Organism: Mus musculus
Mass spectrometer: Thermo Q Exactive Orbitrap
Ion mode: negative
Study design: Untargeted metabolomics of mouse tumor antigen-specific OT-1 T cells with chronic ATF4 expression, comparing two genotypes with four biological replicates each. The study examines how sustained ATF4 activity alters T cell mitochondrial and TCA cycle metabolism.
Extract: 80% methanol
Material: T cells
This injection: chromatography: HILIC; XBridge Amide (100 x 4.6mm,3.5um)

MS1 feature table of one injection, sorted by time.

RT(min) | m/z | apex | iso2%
1.73 | 129.9329 | 1.1e5 | -
1.73 | 116.0751 | 8.2e4 | -
1.73 | 165.0668 | 6.8e4 | -
1.73 | 160.0404 | 5.6e4 | -
1.73 | 187.0513 | 4.2e4 | -
1.73 | 185.1183 | 4.0e4 | -
1.73 | 293.1756 | 3.6e4 | -
1.73 | 115.9415 | 3.5e4 | -
1.73 | 206.0933 | 3.3e4 | -
1.73 | 76.0123 | 3.0e4 | -
1.73 | 311.2958 | 2.9e4 | -
1.73 | 209.0930 | 2.7e4 | -
1.73 | 170.0570 | 2.5e4 | -
1.76 | 183.0775 | 2.6e5 | -
1.76 | 157.0618 | 1.1e5 | -
1.76 | 221.0666 | 1.0e5 | -
1.76 | 112.0040 | 4.9e4 | -
1.76 | 94.0045 | 4.8e4 | -
1.76 | 198.1135 | 3.6e4 | -
1.76 | 185.0568 | 3.6e4 | -
1.76 | 129.0954 | 2.1e4 | -
1.78 | 112.0233 | 7.5e4 | -
1.78 | 87.0454 | 5.6e4 | -
1.78 | 112.9993 | 5.4e4 | -
1.78 | 196.0727 | 4.9e4 | -
1.78 | 80.0019 | 4.6e4 | -
1.78 | 89.0356 | 4.4e4 | -
1.78 | 108.0455 | 4.1e4 | -
1.78 | 180.0666 | 3.5e4 | -
1.78 | 118.0227 | 2.8e4 | -
1.78 | 254.2206 | 2.7e4 | -
1.81 | 112.0404 | 1.3e5 | -
1.81 | 116.0760 | 1.1e5 | -
1.81 | 130.1260 | 1.0e5 | -
1.81 | 102.0560 | 9.2e4 | -
1.81 | 257.1142 | 7.6e4 | -
1.81 | 182.0571 | 4.8e4 | -
1.81 | 164.0787 | 4.0e4 | -
1.81 | 198.1498 | 3.8e4 | -
1.81 | 217.1192 | 2.9e4 | -
1.84 | 89.0023 | 1.1e5 | -
1.84 | 145.0619 | 3.2e4 | -
1.87 | 130.1032 | 1.0e5 | -
1.87 | 72.0092 | 9.6e4 | -
1.87 | 132.0941 | 8.0e4 | -
1.87 | 130.0983 | 3.5e4 | -
1.90 | 130.9571 | 7.4e4 | -
1.90 | 159.0299 | 2.6e4 | -
1.90 | 116.0576 | 2.5e4 | -
1.90 | 211.0918 | 2.4e4 | -
1.90 | 159.9924 | 2.3e4 | -
1.93 | 130.1054 | 5.1e4 | -
1.93 | 243.0808 | 3.9e4 | -
1.93 | 84.0287 | 2.2e4 | -
1.96 | 132.8679 | 2.6e4 | -
1.98 | 156.9856 | 2.5e4 | -
2.01 | 130.0709 | 7.3e4 | -
2.01 | 170.8332 | 4.6e4 | -
2.01 | 152.0646 | 2.5e4 | -
2.04 | 120.0383 | 1.8e5 | -
2.04 | 89.0152 | 5.4e4 | -
2.04 | 255.8221 | 3.5e4 | -
2.04 | 200.1292 | 2.5e4 | -
2.07 | 130.2431 | 2.7e5 | -
2.07 | 129.9307 | 1.5e5 | -
2.07 | 116.2030 | 9.5e4 | -
2.07 | 130.1042 | 7.1e4 | -
2.07 | 115.9398 | 5.1e4 | -
2.07 | 130.0985 | 4.5e4 | -
2.07 | 119.1714 | 3.9e4 | -
2.07 | 115.9417 | 3.2e4 | -
2.07 | 131.0662 | 3.0e4 | -
2.07 | 132.9542 | 2.9e4 | -
2.07 | 250.9814 | 2.5e4 | -
2.07 | 286.9118 | 2.3e4 | -
2.07 | 136.0074 | 2.2e4 | -
2.07 | 156.1030 | 2.1e4 | -
2.10 | 210.0884 | 2.3e5 | -
2.10 | 146.1017 | 2.2e4 | -
2.13 | 259.1087 | 3.6e5 | -
2.13 | 224.1040 | 6.8e4 | -
2.13 | 233.0931 | 2.4e4 | -
2.16 | 129.0193 | 5.2e4 | -
2.16 | 116.1058 | 4.2e4 | -
2.16 | 119.0305 | 3.3e4 | -
2.16 | 168.8364 | 3.0e4 | -
2.16 | 184.1343 | 2.2e4 | -
2.16 | 241.1808 | 2.2e4 | -
2.18 | 89.0345 | 4.9e4 | -
2.18 | 184.0382 | 2.5e4 | -
2.21 | 175.0012 | 3.8e4 | -
2.21 | 274.1195 | 3.6e4 | -
2.24 | 173.0043 | 8.3e4 | -
2.24 | 243.0620 | 2.7e4 | -
2.27 | 160.9114 | 4.6e4 | -
2.27 | 158.9950 | 3.5e4 | -
2.27 | 119.9470 | 2.6e4 | -
2.27 | 196.8427 | 2.3e4 | -
2.27 | 184.8317 | 2.3e4 | -
2.30 | 265.0747 | 5.4e4 | -
2.30 | 119.0393 | 3.7e4 | -
2.30 | 116.0435 | 2.6e4 | -
2.30 | 141.0227 | 2.5e4 | -
2.33 | 194.9059 | 2.7e4 | -
2.33 | 156.0302 | 2.2e4 | -
2.36 | 125.0356 | 3.9e5 | -
2.36 | 101.0355 | 2.2e5 | -
2.36 | 156.9976 | 4.4e4 | -
2.36 | 257.1618 | 3.6e4 | -
2.38 | 217.1192 | 2.2e4 | -
2.41 | 130.1283 | 9.3e4 | -
2.41 | 130.0709 | 7.0e4 | -
2.41 | 89.0336 | 4.7e4 | -
2.44 | 87.0090 | 4.9e5 | -
2.44 | 89.0154 | 5.6e4 | -
2.44 | 118.0227 | 2.7e4 | -
2.47 | 120.0383 | 2.1e5 | -
2.47 | 89.0273 | 1.9e5 | -
2.47 | 130.0477 | 1.2e5 | -
2.47 | 98.9668 | 4.9e4 | -
2.47 | 119.0395 | 3.7e4 | -
2.47 | 156.9855 | 2.4e4 | -
2.47 | 134.0538 | 2.1e4 | -
2.50 | 117.0688 | 4.8e4 | -
2.50 | 164.0790 | 2.8e4 | -
2.50 | 118.8981 | 2.1e4 | -
2.53 | 96.9697 | 1.4e5 | -
2.53 | 203.0231 | 2.6e4 | -
2.56 | 116.0677 | 1.0e5 | -
2.56 | 127.0014 | 5.3e4 | -
2.56 | 141.0113 | 2.4e4 | -
2.56 | 214.0487 | 2.3e4 | -
2.59 | 119.0305 | 3.7e4 | -
2.59 | 156.9840 | 2.9e4 | -
2.64 | 534.2620 | 1.0e5 | -
2.64 | 239.0672 | 8.2e4 | -
2.64 | 192.0878 | 2.3e4 | -
2.64 | 134.0361 | 2.2e4 | -
2.67 | 571.2606 | 2.0e5 | -
2.67 | 462.2051 | 1.4e5 | -
2.67 | 433.2150 | 1.2e5 | -
2.67 | 535.2825 | 1.2e5 | -
2.67 | 555.2876 | 1.0e5 | -
2.67 | 421.2267 | 4.1e4 | -
2.67 | 226.9946 | 4.0e4 | -
2.67 | 129.0508 | 3.7e4 | -
2.67 | 639.2879 | 3.1e4 | -
2.70 | 120.0383 | 2.4e5 | -
2.70 | 273.1270 | 1.4e5 | -
2.70 | 465.3045 | 5.5e4 | -
2.70 | 478.2000 | 4.0e4 | -
2.70 | 423.1945 | 3.9e4 | -
2.70 | 611.3202 | 2.9e4 | -
2.70 | 212.0905 | 2.7e4 | -
2.73 | 293.1793 | 2.2e5 | -
2.73 | 105.9893 | 1.3e5 | -
2.73 | 459.2305 | 8.5e4 | -
2.73 | 315.0108 | 3.9e4 | -
2.73 | 337.2054 | 3.4e4 | -
2.76 | 309.1742 | 1.8e5 | -
2.76 | 279.1636 | 1.7e5 | -
2.76 | 489.2772 | 1.1e5 | -
2.76 | 353.2156 | 7.3e4 | -
2.76 | 130.1043 | 7.1e4 | -
2.76 | 283.1188 | 5.4e4 | -
2.76 | 207.0509 | 3.1e4 | -
2.76 | 172.0615 | 2.9e4 | -
2.76 | 116.0858 | 2.5e4 | -
2.76 | 166.0774 | 2.2e4 | -
2.78 | 130.0823 | 2.7e5 | -
2.78 | 462.0678 | 2.3e5 | -
2.78 | 130.0832 | 2.2e5 | -
2.78 | 197.8079 | 1.4e5 | -
2.78 | 373.1694 | 9.8e4 | -
2.78 | 417.2099 | 8.5e4 | -
2.78 | 653.3031 | 8.4e4 | -
2.78 | 423.1617 | 8.3e4 | -
2.78 | 475.2623 | 7.3e4 | -
2.78 | 397.2267 | 5.6e4 | -
2.78 | 399.1173 | 4.0e4 | -
2.78 | 170.8333 | 3.2e4 | -
2.78 | 136.0074 | 2.3e4 | -
2.81 | 277.1445 | 1.7e5 | -
2.81 | 301.1292 | 1.4e5 | -
2.81 | 409.1460 | 1.1e5 | -
2.81 | 195.8109 | 1.1e5 | -
2.81 | 337.1846 | 7.6e4 | -
2.81 | 199.8050 | 5.7e4 | -
2.81 | 259.1188 | 5.2e4 | -
2.81 | 183.0109 | 4.8e4 | -
2.81 | 151.0235 | 2.9e4 | -
2.81 | 163.0805 | 2.8e4 | -
2.81 | 198.1137 | 2.7e4 | -
2.81 | 154.0704 | 2.1e4 | -
2.84 | 130.2430 | 1.9e5 | -
2.84 | 89.1129 | 1.6e5 | -
2.84 | 168.9894 | 1.5e5 | -
2.84 | 212.9792 | 1.3e5 | -
2.84 | 323.1689 | 9.4e4 | -
2.84 | 197.0205 | 7.1e4 | -
